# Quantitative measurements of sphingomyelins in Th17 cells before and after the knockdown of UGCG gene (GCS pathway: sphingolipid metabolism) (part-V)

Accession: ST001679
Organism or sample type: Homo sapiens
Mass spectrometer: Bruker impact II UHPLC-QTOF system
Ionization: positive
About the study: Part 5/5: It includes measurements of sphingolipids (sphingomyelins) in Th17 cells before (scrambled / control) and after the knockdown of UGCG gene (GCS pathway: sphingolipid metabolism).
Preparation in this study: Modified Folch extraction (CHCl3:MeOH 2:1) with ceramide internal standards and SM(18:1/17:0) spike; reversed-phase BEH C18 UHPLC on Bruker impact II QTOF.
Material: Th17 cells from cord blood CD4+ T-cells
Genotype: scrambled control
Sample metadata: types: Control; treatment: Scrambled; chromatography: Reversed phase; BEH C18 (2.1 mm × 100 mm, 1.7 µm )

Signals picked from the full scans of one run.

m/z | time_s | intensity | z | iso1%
730.492 | 438 | 2.5e3 | - | -
758.559 | 438 | 2.4e3 | - | -
780.584 | 438 | 1.6e3 | - | -
660.484 | 438 | 1.1e3 | - | -
593.487 | 438 | 9.7e3 | 1 | 42
313.271 | 438 | 5.5e3 | 1 | 25
580.534 | 438 | 4.5e3 | - | -
341.302 | 438 | 4.4e3 | 1 | 25
658.481 | 438 | 1.2e3 | - | -
451.447 | 438 | 1.2e3 | - | -
733.501 | 438 | 1.2e3 | - | -
437.359 | 438 | 1.1e3 | - | -
547.469 | 438 | 1.1e3 | - | -
637.465 | 438 | 1.0e3 | - | -
951.147 | 439 | 9.0e3 | 1 | 96
593.594 | 439 | 9.0e3 | 1 | 41
615.573 | 439 | 8.5e3 | 1 | 36
631.551 | 439 | 3.1e3 | 1 | 40
705.581 | 439 | 2.4e3 | - | -
1100.740 | 439 | 2.1e3 | 1 | 79
1061.754 | 439 | 1.4e3 | - | -
1060.750 | 439 | 1.3e3 | - | -
701.541 | 439 | 9.6e2 | - | -
614.568 | 439 | 1.1e4 | - | -
679.559 | 439 | 2.8e3 | 1 | 49
947.280 | 439 | 1.2e3 | 1 | 76
718.529 | 439 | 1.1e3 | - | -
1000.757 | 439 | 1.1e3 | 1 | 77
844.674 | 440 | 1.0e4 | 1 | 51
695.533 | 440 | 6.7e3 | 1 | 53
812.671 | 440 | 2.9e3 | - | -
817.625 | 440 | 1.8e3 | - | -
922.720 | 441 | 9.7e2 | - | -
833.601 | 441 | 4.2e3 | 1 | 63
732.589 | 441 | 2.6e3 | 1 | 60
619.431 | 441 | 1.4e3 | 1 | 64
453.427 | 441 | 1.3e3 | - | -
857.657 | 441 | 1.1e3 | - | -
789.600 | 442 | 2.0e3 | - | -
823.662 | 442 | 1.4e3 | 1 | 73
858.661 | 442 | 1.0e3 | - | -
239.146 | 442 | 9.6e2 | - | -
758.533 | 442 | 2.4e3 | - | -
617.432 | 442 | 1.8e3 | - | -
791.611 | 443 | 7.3e3 | 1 | 52
818.658 | 443 | 3.5e3 | 1 | 63
996.722 | 443 | 1.3e3 | - | -
768.665 | 443 | 9.6e2 | - | -
717.538 | 443 | 4.7e3 | 1 | 58
831.550 | 443 | 3.2e3 | 1 | 48
591.417 | 443 | 2.6e3 | 1 | 48
661.533 | 443 | 2.4e3 | 1 | 57
956.731 | 443 | 1.7e3 | 1 | 58
759.632 | 443 | 1.5e3 | - | -
696.611 | 444 | 4.3e3 | 1 | 50
974.741 | 444 | 3.3e3 | 1 | 72
656.628 | 444 | 1.7e3 | - | -
831.642 | 444 | 1.4e3 | 1 | 61
828.642 | 444 | 1.4e3 | - | -
727.579 | 444 | 1.3e3 | - | -
770.569 | 444 | 1.2e3 | - | -
466.249 | 444 | 9.7e2 | - | -
794.681 | 444 | 9.6e2 | - | -
815.611 | 444 | 1.8e3 | 1 | 59
679.476 | 444 | 1.3e3 | - | -
776.575 | 444 | 1.0e3 | - | -
765.596 | 445 | 9.8e3 | 1 | 55
743.553 | 445 | 4.1e3 | 1 | 55
805.535 | 445 | 4.1e3 | 1 | 55
722.624 | 445 | 2.5e3 | - | -
784.575 | 445 | 2.4e3 | 1 | 31
706.677 | 445 | 2.4e3 | 1 | 52
675.548 | 445 | 1.2e3 | 1 | 57
767.433 | 445 | 1.1e3 | - | -
371.098 | 445 | 1.1e3 | - | -
710.546 | 445 | 7.3e3 | 1 | 53
691.523 | 445 | 3.1e3 | 1 | 49
701.563 | 445 | 1.8e3 | 1 | 49
767.529 | 445 | 1.0e3 | - | -
846.287 | 446 | 1.1e4 | - | -
847.288 | 446 | 9.5e3 | 1 | 74
697.547 | 446 | 2.5e3 | 1 | 40
769.568 | 446 | 1.9e3 | - | -
748.639 | 446 | 1.2e3 | 1 | 57
426.277 | 446 | 1.0e3 | - | -
676.618 | 446 | 1.9e3 | 1 | 47
371.257 | 446 | 1.1e3 | - | -
863.691 | 447 | 1.9e3 | 1 | 55
820.697 | 447 | 1.6e3 | 1 | 72
838.704 | 447 | 1.4e3 | 1 | 65
773.621 | 447 | 1.0e3 | - | -
860.678 | 447 | 1.4e3 | - | -
675.507 | 447 | 1.4e3 | 1 | 54
844.716 | 447 | 1.2e3 | - | -
777.576 | 447 | 1.1e3 | - | -
802.628 | 447 | 1.0e3 | - | -
646.406 | 448 | 1.2e3 | - | -
857.544 | 448 | 1.1e4 | 1 | 57
692.651 | 448 | 1.5e3 | 1 | 54
745.544 | 448 | 1.1e3 | - | -
